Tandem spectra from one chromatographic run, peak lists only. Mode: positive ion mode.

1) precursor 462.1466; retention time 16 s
# m/z,int [%]
445.2371,100
444.2480,21
417.9874,11
419.1114,8
443.1649,6
401.9400,6
381.2565,6
431.8719,5
403.1647,5
421.1971,4

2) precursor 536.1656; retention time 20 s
# m/z,int [%]
281.0510,100
299.0616,89
149.0448,49
415.0366,45
344.9762,23
341.0187,16
221.0832,14
223.0628,11
239.0937,11
482.2229,7

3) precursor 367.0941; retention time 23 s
# m/z,int [%]
309.0831,100
340.1401,48
349.2383,32
306.9435,14
348.3242,10
331.3397,9
323.0068,9
307.9172,9
251.1605,7
278.7362,7

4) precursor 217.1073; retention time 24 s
# m/z,int [%]
173.1062,100
155.0916,78
199.1418,52
200.1596,16
110.9369,15
146.0816,10
159.9402,10
157.8836,10
189.0230,7
120.1379,6

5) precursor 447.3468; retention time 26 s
# m/z,int [%]
431.1696,100
289.1053,100
141.0074,65
307.2461,34
429.0933,25
429.8495,17
85.0177,13
403.0225,13
383.7537,11
304.8689,8

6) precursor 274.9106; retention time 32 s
# m/z,int [%]
256.9923,100
196.0900,30
229.1845,29
258.1530,28
197.0601,27
201.1767,23
137.0553,18
207.0053,16
185.0506,15
147.1273,14

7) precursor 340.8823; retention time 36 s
# m/z,int [%]
323.0717,100
256.1211,33
279.0694,28
315.3867,18
267.1411,17
253.1107,13
211.1218,11
324.9366,11
214.1588,9
314.0183,8

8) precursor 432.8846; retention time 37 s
# m/z,int [%]
320.9379,100
323.0003,65
415.4823,33
416.4692,21
343.1316,16
289.0227,14
414.6655,14
208.9863,14
372.9903,12
318.9845,11

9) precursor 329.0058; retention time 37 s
# m/z,int [%]
253.0216,100
251.0382,90
174.9641,30
311.2929,11
243.9126,8
177.0029,8
245.0240,6
255.1428,6
225.1978,6
207.1093,6

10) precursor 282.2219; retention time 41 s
# m/z,int [%]
264.2345,100
265.2646,69
212.0628,46
237.0610,46
247.2896,33
198.9242,29
223.0151,27
241.1088,26
206.2100,24
106.0858,21

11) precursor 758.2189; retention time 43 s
# m/z,int [%]
503.3514,100
429.2095,81
281.0289,81
299.1801,45
725.1324,38
265.0975,28
355.1073,20
740.8159,16
345.2857,13
221.1141,11

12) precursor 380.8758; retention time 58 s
# m/z,int [%]
363.2456,100
321.0199,44
296.0381,21
295.1005,21
337.0949,16
355.0363,15
335.3691,13
203.1343,12
364.0255,12
241.1711,10

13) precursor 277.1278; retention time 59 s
# m/z,int [%]
259.1001,100
203.1637,42
231.1208,28
233.1789,19
205.1199,19
240.9803,16
259.9215,14
234.0742,11
177.1660,10
108.9419,8

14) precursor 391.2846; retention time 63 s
# m/z,int [%]
279.1441,100
148.9492,91
167.0432,26
113.0887,25
261.0958,19
71.0361,12
373.1533,6

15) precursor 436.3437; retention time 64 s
# m/z,int [%]
391.2695,100
325.0385,25
417.9878,20
320.1992,10
419.0177,10
331.1039,9
360.7722,8
351.0105,8
321.8967,7
393.9279,7

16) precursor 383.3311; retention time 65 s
# m/z,int [%]
365.0192,100
325.0862,42
165.0372,33
247.2357,30
163.0846,28
309.2956,28
322.9436,26
189.0696,21
324.0901,19
366.0345,18

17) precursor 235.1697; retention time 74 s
# m/z,int [%]
128.9584,100
207.1653,25
182.1823,23
179.1252,21
118.0964,19
179.8093,13
175.0077,13
189.1210,9
187.2328,9
141.1166,7

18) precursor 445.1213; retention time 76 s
# m/z,int [%]
429.0670,100
428.2636,12
426.9954,11
369.1820,9
401.0059,7
436.8332,6
400.3871,5
419.2487,4
341.0487,4

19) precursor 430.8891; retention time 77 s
# m/z,int [%]
320.9955,100
318.9555,39
341.1295,17
373.1700,13
343.1637,13
386.4315,12
413.2591,9
209.0298,7
387.2571,7
367.3216,7

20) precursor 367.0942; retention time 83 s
# m/z,int [%]
309.0746,100
340.1782,46
349.2441,25
323.0857,12
238.9514,5
213.1598,5
307.3274,4
179.0649,4
202.1309,4

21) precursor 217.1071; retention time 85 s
# m/z,int [%]
199.0530,100
155.0007,58
173.0477,50
128.9526,37
111.0760,19
200.1311,12
176.0834,11
133.0909,10
130.0576,9
157.1132,9

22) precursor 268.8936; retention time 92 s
# m/z,int [%]
251.3080,100
233.2600,45
210.9666,24
223.2565,23
177.1284,18
209.1395,18
162.9605,14
111.0075,12
235.2889,11
210.1689,10

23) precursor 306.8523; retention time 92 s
# m/z,int [%]
249.1885,100
250.9370,87
253.2460,79
257.2792,76
191.1194,69
151.1003,68
209.2291,67
205.2603,66
217.2007,64
246.9411,62

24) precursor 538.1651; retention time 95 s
# m/z,int [%]
521.2036,100
505.1855,29
283.0767,19
526.7216,14
519.9551,13
281.0558,12
301.0854,9
493.9691,7
512.8694,5
504.2870,4

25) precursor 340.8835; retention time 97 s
# m/z,int [%]
323.0038,100
93.0989,24
315.0556,19
296.8821,17
285.2230,15
219.1517,14
255.0156,13
240.2639,13
235.1676,11
141.0839,6

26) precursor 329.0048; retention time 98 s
# m/z,int [%]
252.9376,100
250.8926,56
175.0188,15
311.0266,14
209.1694,11
177.0549,5
283.3243,4
219.1512,4
299.0410,4

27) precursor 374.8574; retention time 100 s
# m/z,int [%]
357.1633,100
270.2893,90
315.1256,64
312.2616,33
359.2672,31
237.1545,22
207.0915,19
292.9694,17
153.1172,15
313.1429,14

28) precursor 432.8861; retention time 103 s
# m/z,int [%]
321.0401,100
415.2610,47
322.9659,42
208.8763,14
211.0123,13
348.1201,12
319.0056,11
416.2795,8
269.1978,7
350.8841,7

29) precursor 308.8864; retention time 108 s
# m/z,int [%]
291.1991,100
250.8907,37
233.1306,26
290.3076,20
263.0594,20
119.0218,16
266.2392,16
174.9084,15
226.9388,14
219.2458,12

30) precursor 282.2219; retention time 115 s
# m/z,int [%]
264.0022,100
265.0849,56
238.9996,35
178.8730,30
212.0070,27
239.9167,20
223.0803,20
253.0363,18
224.9916,16
138.1576,15

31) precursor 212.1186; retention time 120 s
# m/z,int [%]
194.1583,100
153.1330,62
170.0644,16
195.1944,13
108.1016,12
154.0875,9
169.0114,7
170.9944,6
85.9938,5

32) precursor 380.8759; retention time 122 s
# m/z,int [%]
363.0680,100
323.0741,19
268.3018,12
318.1181,11
211.0827,11
358.3473,11
140.0965,9
251.0997,8
379.3610,8
262.8430,7

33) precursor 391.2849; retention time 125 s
# m/z,int [%]
279.1416,100
148.9203,98
113.0555,34
167.0062,21
261.2010,12
328.0905,4

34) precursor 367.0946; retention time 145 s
# m/z,int [%]
309.0211,100
340.1879,37
349.1838,13
233.1559,8
142.8941,8
244.1468,7
309.7513,7
350.2126,6
321.2319,5
205.2129,5

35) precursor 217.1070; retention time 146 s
# m/z,int [%]
199.2037,100
173.0906,74
155.0862,44
157.8385,29
176.0263,18
189.0387,10
156.9611,9
159.1212,5

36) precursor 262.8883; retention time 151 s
# m/z,int [%]
164.9930,100
244.9142,41
245.7614,13
222.0095,11
235.1909,8
191.1960,8
221.0564,8
238.1775,7
205.1555,6
202.9734,6

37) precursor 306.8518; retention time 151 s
# m/z,int [%]
289.1871,100
235.1517,71
163.0460,34
266.0743,18
224.9982,16
177.1925,12
262.1545,11
207.2103,9
153.1955,9
201.0752,7

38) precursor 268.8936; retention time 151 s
# m/z,int [%]
251.1516,100
233.2192,28
252.0491,14
194.8881,11
210.1694,10
165.0326,8
213.1169,8
154.9826,7
141.0561,6
181.2338,5

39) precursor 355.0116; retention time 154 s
# m/z,int [%]
309.1096,100
337.0840,87
295.1170,49
198.9722,24
311.2840,23
325.1331,19
233.2797,17
319.9865,17
338.9645,15
267.2092,14

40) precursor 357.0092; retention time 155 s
# m/z,int [%]
339.2209,100
348.7420,56
311.1115,55
296.9549,52
340.1281,29
111.0215,20
279.3489,18
176.9487,17
312.0888,16
294.0906,15

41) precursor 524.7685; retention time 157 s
# m/z,int [%]
427.0107,100
516.9949,41
479.3064,25
480.2439,23
404.9303,18
374.8365,15
366.1206,14
515.9406,14
238.1409,13
481.4117,11

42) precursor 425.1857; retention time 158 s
# m/z,int [%]
160.0426,100
335.1067,41
367.1339,29
208.0956,16
217.0647,14
164.9202,9
397.8501,7
234.0714,7
414.9267,7
182.8879,6

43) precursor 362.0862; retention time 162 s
# m/z,int [%]
136.0089,100
344.2176,19
317.2262,10
345.2842,9
299.2084,6
316.3361,6
298.2647,5
326.3322,4

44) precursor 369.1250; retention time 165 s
# m/z,int [%]
160.0100,100
161.9943,70
161.0001,65
208.0758,22
336.1758,21
209.0720,17
337.1603,16
114.0956,5
232.0500,4
233.0747,4

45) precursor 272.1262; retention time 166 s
# m/z,int [%]
90.0257,100
226.1698,47
254.1877,42
198.0952,10
255.2299,9
225.2634,7
240.1682,7
236.2539,7
227.2161,6

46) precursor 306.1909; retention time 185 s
# m/z,int [%]
242.9981,100
232.0813,96
288.2382,94
289.1090,43
115.0724,40
261.1081,37
125.0397,29
142.9677,26
215.1215,26
169.0297,22

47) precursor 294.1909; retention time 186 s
# m/z,int [%]
231.0978,100
276.1413,83
100.9868,53
123.0070,42
181.0407,40
220.2036,34
121.0427,17
277.1462,12
131.0038,12
99.0687,9

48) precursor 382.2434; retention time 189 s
# m/z,int [%]
364.2893,100
319.1798,15
308.2479,13
337.2846,13
131.0339,9
97.0213,9
294.3176,7
101.0826,6
285.1748,5
365.4191,5

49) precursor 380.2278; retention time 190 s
# m/z,int [%]
362.2509,100
335.2797,47
317.2612,41
306.2039,33
299.2055,21
363.2514,15
113.0247,14
361.3618,13
97.0974,13
101.0724,13

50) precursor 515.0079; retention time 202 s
# m/z,int [%]
367.4333,100
383.2680,83
441.4022,80
193.0272,78
299.1625,70
455.3903,68
195.0960,67
433.2206,67
250.9851,44
253.1700,44

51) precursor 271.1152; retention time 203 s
# m/z,int [%]
271.1147,100
128.9534,71
197.0784,60
123.0415,19
137.0574,12
140.1435,9
125.0204,4
239.0884,3

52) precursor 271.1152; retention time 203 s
# m/z,int [%]
197.0427,100
136.9308,34
123.0389,17
253.2106,10
140.1076,8
113.0850,7
125.1210,6
179.1931,6
171.1233,5
225.1619,5

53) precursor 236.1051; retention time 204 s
# m/z,int [%]
236.1047,100
219.1020,18
178.0628,12
97.0884,6
150.0312,1
177.0548,1

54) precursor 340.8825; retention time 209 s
# m/z,int [%]
323.1753,100
322.2722,99
324.9977,96
267.1284,75
281.2054,51
285.2550,42
275.2116,33
193.1354,29
297.1398,29
138.1667,28

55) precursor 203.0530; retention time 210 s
# m/z,int [%]
203.0527,100
128.9536,12
150.0411,3
116.0524,3
161.0948,2
117.8662,2
94.9130,2
128.9808,2
165.7966,1
147.9499,1

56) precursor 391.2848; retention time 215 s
# m/z,int [%]
148.9058,100
279.1343,84
113.1397,22
166.9902,15
261.1607,11
373.2752,5

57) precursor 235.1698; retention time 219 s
# m/z,int [%]
219.1686,100
179.1495,79
217.2546,35
175.2125,33
163.2094,14
128.9946,12
191.1465,9
207.1766,9
137.0725,8
218.1751,8

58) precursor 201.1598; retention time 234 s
# m/z,int [%]
74.0321,100
138.0377,85
156.0585,49
171.0448,47
183.0854,31
168.0680,30
184.0899,19
173.1319,18
102.0084,18
145.0749,14

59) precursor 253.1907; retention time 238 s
# m/z,int [%]
235.1320,100
236.1240,72
180.1200,42
123.0510,32
195.1381,29
140.1228,19
211.1262,18
193.1200,14
207.0243,13
217.1927,11

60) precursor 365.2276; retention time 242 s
# m/z,int [%]
347.3398,100
307.2005,36
302.2409,36
348.2853,23
252.1695,21
291.2639,18
121.0489,14
170.1380,12
305.2496,11
333.2969,11

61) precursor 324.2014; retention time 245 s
# m/z,int [%]
306.2320,100
240.1606,82
239.1187,71
267.2329,67
140.0880,58
251.2314,54
307.2931,50
279.3145,47
289.3126,37
193.1187,25

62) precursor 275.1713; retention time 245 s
# m/z,int [%]
275.1692,100
128.9531,12
140.1447,8
182.1076,6
177.1496,6
245.2982,6
170.9240,5
105.0142,5

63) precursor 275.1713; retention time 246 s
# m/z,int [%]
59.0402,100
258.1227,60
257.1978,34
240.1361,11
243.1517,7
217.1254,6
219.1299,5
199.2089,5
233.1999,5

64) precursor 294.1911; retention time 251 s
# m/z,int [%]
123.0799,100
276.1921,55
121.1009,48
140.1421,43
177.8901,33
186.0193,31
261.0577,29

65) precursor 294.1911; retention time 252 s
# m/z,int [%]
276.1252,100
231.0219,96
101.0285,48
122.9830,48
220.1840,35
181.0403,35
121.0294,16
277.1775,12
249.1817,11
131.0498,11

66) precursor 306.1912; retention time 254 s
# m/z,int [%]
186.9884,100
243.0355,78
289.1978,61
288.1351,61
261.1377,54
169.0356,30
215.1744,26
185.1799,21
274.1886,21
271.2073,20

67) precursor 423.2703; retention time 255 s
# m/z,int [%]
405.3908,100
365.2629,77
342.2549,57
347.3487,54
406.4573,48
415.1290,37
360.2458,35
329.3365,30
391.3558,28
349.2675,25

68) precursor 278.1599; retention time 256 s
# m/z,int [%]
215.1760,100
260.2079,32
181.1839,22
243.2785,13
124.8658,10
251.2030,9
261.1881,8
149.1231,8
204.8715,6
213.0876,6

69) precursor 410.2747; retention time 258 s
# m/z,int [%]
347.1874,100
123.0528,75
392.3311,74
329.2677,73
141.1146,43
313.3232,37
295.2881,36
97.0891,36
171.0948,25
157.0689,24

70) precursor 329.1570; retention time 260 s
# m/z,int [%]
255.1251,100
197.0547,38
136.9824,25
195.1390,20
183.0116,20
181.0437,15
122.9576,10
269.1288,9
252.9782,6
239.1685,5

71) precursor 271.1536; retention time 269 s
# m/z,int [%]
112.9966,100
171.0353,73
197.1035,71
253.2229,51
139.0012,51
239.1125,39
169.9323,33
137.0720,20
100.9949,18
156.0956,16

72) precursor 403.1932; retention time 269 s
# m/z,int [%]
403.1975,100
255.1202,79
197.0786,77
123.0415,57
329.1579,55
137.0573,48
195.0993,44
181.0836,40
211.0942,32
271.1148,30

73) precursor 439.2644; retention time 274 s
# m/z,int [%]
421.2440,100
379.1500,78
381.3042,76
363.1915,65
365.2121,58
342.2074,37
307.2567,33
138.0681,28
394.3378,27
249.1521,24

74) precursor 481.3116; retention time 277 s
# m/z,int [%]
405.3227,100
369.3164,65
423.3139,52
387.2261,47
463.2811,40
157.0429,33
353.2405,29
123.0092,25
181.0312,19
215.1511,17

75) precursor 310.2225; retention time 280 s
# m/z,int [%]
140.1434,100
175.0242,68
151.9473,59
93.0225,58

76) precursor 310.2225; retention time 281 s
# m/z,int [%]
292.1773,100
293.2126,35
100.9586,34
213.1226,33
247.0602,32
265.1770,31
237.1354,28
138.1669,22
253.2252,20
221.1683,15

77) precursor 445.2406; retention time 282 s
# m/z,int [%]
371.2540,100
195.0379,81
253.1391,57
311.2401,41
313.2490,35
429.1838,29
181.0434,27
385.2652,23
239.1259,19
137.0248,13

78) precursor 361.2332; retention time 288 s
# m/z,int [%]
255.1207,100
155.0676,83
197.0788,82
137.0573,64
213.1095,59
123.0416,56
269.1362,49
181.0832,43
195.0991,41
287.1480,40

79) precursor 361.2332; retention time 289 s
# m/z,int [%]
287.1763,100
269.1923,81
343.1629,76
229.1450,76
316.0831,73
255.1097,65
195.0531,59
213.0598,45
197.0229,45
136.9117,40

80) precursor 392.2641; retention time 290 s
# m/z,int [%]
329.2524,100
374.3545,61
311.2340,38
97.0967,35
295.1860,33
148.9607,28
123.0092,27
99.0323,23
136.9950,20
318.3599,19

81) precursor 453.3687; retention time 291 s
# m/z,int [%]
435.3983,100
210.1462,68
244.2463,34
227.1582,28
436.3655,26
226.1352,20
395.2049,7
408.3745,5
417.4743,5
211.0547,4

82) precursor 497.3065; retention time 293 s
# m/z,int [%]
439.3189,100
479.3887,85
421.1660,81
423.3195,36
437.3770,36
403.2080,19
157.0679,16
413.0064,15
297.2064,14
295.2901,12

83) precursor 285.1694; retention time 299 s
# m/z,int [%]
239.1640,100
151.0753,77
137.0596,75
197.0806,67
285.1677,59
151.1480,45
123.0803,38
267.1587,34
165.0910,32
107.0853,32

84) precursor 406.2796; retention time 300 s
# m/z,int [%]
304.1652,100
322.1760,80
220.1080,20
97.0647,4

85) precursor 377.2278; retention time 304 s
# m/z,int [%]
359.2543,100
314.2320,70
320.3608,66
332.2897,51
256.1575,46
280.2334,44
197.1183,39
360.3543,37
296.3589,27
196.1593,24

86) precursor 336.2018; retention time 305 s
# m/z,int [%]
318.2927,100
273.2087,63
319.2718,24
304.2790,18
97.1268,15
99.1148,13
121.1138,13
139.0620,13
125.0849,12
301.2435,10

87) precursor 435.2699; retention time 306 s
# m/z,int [%]
389.2673,100
417.3853,71
351.2171,58
372.2765,51
390.4198,41
322.9667,35
435.2655,26
377.3235,19
361.2585,17
271.1399,15

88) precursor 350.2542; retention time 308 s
# m/z,int [%]
292.2181,100
332.3067,80
287.2531,54
333.2948,27
99.0502,22
305.2929,18
293.1680,18
290.2758,15
100.9936,13
271.2806,13

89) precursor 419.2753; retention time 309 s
# m/z,int [%]
401.3724,100
345.2299,92
374.2712,81
213.1129,49
363.3022,46
287.2758,44
327.2114,44
402.3552,38
211.1055,37
271.1622,36

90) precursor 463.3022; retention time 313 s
# m/z,int [%]
445.3670,100
446.2174,94
405.1773,75
400.3155,35
418.3632,32
382.3544,31
403.3066,31
387.3296,28
273.1037,24
171.1979,23

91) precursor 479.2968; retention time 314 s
# m/z,int [%]
461.3378,100
421.3802,64
416.3300,54
419.4091,46
434.3873,41
403.4265,38
381.7161,28
349.3144,23
433.4261,22
451.4209,21

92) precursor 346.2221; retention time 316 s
# m/z,int [%]
283.0792,100
301.2463,76
328.2917,76
329.1566,52
272.2029,30
122.9577,23
256.0699,23
108.9898,22
183.1298,17
265.2508,15

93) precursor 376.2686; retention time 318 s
# m/z,int [%]
313.1450,100
359.1897,74
358.3087,74
279.2115,42
195.0844,41
331.2829,37
123.0281,34
341.2443,32
137.0775,28
255.2171,24

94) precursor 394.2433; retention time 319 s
# m/z,int [%]
376.3090,100
331.3694,33
297.2499,26
349.3401,23
122.9964,19
98.9942,19
125.1217,14
377.2886,11
95.0757,10
121.0593,9

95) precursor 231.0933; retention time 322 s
# m/z,int [%]
203.1248,100
174.9633,87
213.1307,65
231.0972,34
171.1211,30
189.0335,30
214.1922,22
185.1443,16
173.9965,10
159.1016,9

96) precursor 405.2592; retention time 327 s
# m/z,int [%]
387.3244,100
304.2324,86
360.3514,75
342.3210,37
347.3231,33
388.3624,31
292.3393,23
361.3177,19
320.6969,18
249.1563,16

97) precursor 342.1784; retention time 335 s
# m/z,int [%]
297.2484,100
324.2545,99
279.2543,46
310.2462,30
325.3150,29
258.2099,17
306.1968,14
326.1924,14
151.1089,10
252.2392,9

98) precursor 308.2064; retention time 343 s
# m/z,int [%]
290.1738,100
290.2091,33
131.8441,21
239.7348,21
206.0783,18
299.2209,17
241.0127,17
285.1323,16

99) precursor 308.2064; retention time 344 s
# m/z,int [%]
290.2435,100
291.2226,66
250.2177,21
149.1075,15
204.2317,13
278.3366,13
207.2335,11
251.1650,10
266.2823,10
262.2969,10

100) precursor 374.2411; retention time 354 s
# m/z,int [%]
291.2703,100
356.2884,92
357.2606,90
311.3215,89
329.1877,76
293.2013,26
314.2407,23
123.0475,23
300.3301,23
194.9708,21

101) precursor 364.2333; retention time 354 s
# m/z,int [%]
346.2486,100
364.2307,36
292.2019,33
280.1647,5

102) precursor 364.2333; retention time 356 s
# m/z,int [%]
346.3016,100
292.2117,37
320.2944,16
319.2356,12
280.2225,9
301.0774,6
308.1963,5
347.3463,4

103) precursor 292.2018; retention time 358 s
# m/z,int [%]
274.1812,100
209.1555,98
218.2396,26
275.2262,19
247.1878,13
232.1735,12
210.1296,11
234.2044,9
236.2531,9
256.2751,9

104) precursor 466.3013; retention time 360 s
# m/z,int [%]
448.2726,100
449.2490,67
403.3314,42
408.2968,33
419.4162,30
421.3684,29
369.3256,18
385.3753,18
407.4321,18
393.3660,17

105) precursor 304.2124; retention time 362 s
# m/z,int [%]
287.1711,100
286.2172,81
211.1808,47
269.2733,24
125.1057,16
169.1363,14
251.2950,14
237.2068,11
272.1897,11
248.2549,9

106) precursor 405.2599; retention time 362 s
# m/z,int [%]
344.1966,100
334.2128,23
362.2417,18
372.2276,13
260.1387,9
304.2028,8
304.1668,8
140.1438,7
221.1126,7
305.1688,7

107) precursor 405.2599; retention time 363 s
# m/z,int [%]
362.2214,100
390.3258,46
88.0572,40
389.2143,37
334.2307,30
305.2080,30
372.2513,18
344.2293,17
292.2909,12
320.2686,12

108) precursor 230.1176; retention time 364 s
# m/z,int [%]
212.2400,100
213.1681,94
195.2415,33
170.1358,25
202.0617,25
198.0617,18
203.1790,17
174.0687,11
175.1107,11
187.1214,10

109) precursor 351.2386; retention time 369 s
# m/z,int [%]
334.2365,100
333.2680,23
306.2443,11
291.2740,6
293.3311,4

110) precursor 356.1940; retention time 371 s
# m/z,int [%]
356.1935,100
272.0970,11
282.0813,3
338.1443,2
300.1688,2
273.0810,2
271.1042,1
274.1041,1
299.1888,1
93.8896,1

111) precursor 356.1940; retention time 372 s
# m/z,int [%]
338.3969,100
339.3373,48
293.3289,44
311.3849,37
300.2979,29
282.3394,26
243.1682,24
255.1344,23
324.3534,17
268.1993,15

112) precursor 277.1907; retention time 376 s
# m/z,int [%]
259.1270,100
203.0628,24
217.1476,21
231.1584,18
205.1033,17
219.0714,15
235.1234,14
221.1239,14
149.0584,12
260.2200,8

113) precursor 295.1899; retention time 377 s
# m/z,int [%]
295.1878,100
221.1171,52
239.1279,18
137.0959,14
123.0803,11
193.1223,11
139.1119,10
277.2144,9
277.1795,9
101.0227,8

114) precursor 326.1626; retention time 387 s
# m/z,int [%]
308.2068,100
243.1225,78
281.2176,71
309.2742,35
252.2069,17
294.2335,15
280.3312,15
291.2480,12
242.2206,11
251.2775,10

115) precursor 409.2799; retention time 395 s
# m/z,int [%]
392.3033,100
293.2274,12
292.3091,7
364.2831,6
391.4461,6
333.2779,4

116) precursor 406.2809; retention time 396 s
# m/z,int [%]
361.2309,100
304.1649,79
361.1273,60
322.1759,44
360.2278,21
304.2006,10
360.1251,9
220.1076,8
388.2503,8
389.1264,7

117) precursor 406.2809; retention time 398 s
# m/z,int [%]
304.1702,100
361.2469,99
388.2807,47
362.2974,25
360.2934,21
343.1887,13
389.3379,12
123.0318,7
370.2805,7
306.2352,7

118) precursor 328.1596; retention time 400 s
# m/z,int [%]
283.1786,100
311.1956,26
310.2597,23
251.0951,13
245.0593,12
265.2933,12
253.0983,10
271.2181,5
296.2889,5
268.2391,4

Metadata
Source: Homo sapiens
MS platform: LTQ Orbitrap Velos
Treatment: mock infection (no virus)
Time: 0 h
Material: primary lung fibroblasts
Method: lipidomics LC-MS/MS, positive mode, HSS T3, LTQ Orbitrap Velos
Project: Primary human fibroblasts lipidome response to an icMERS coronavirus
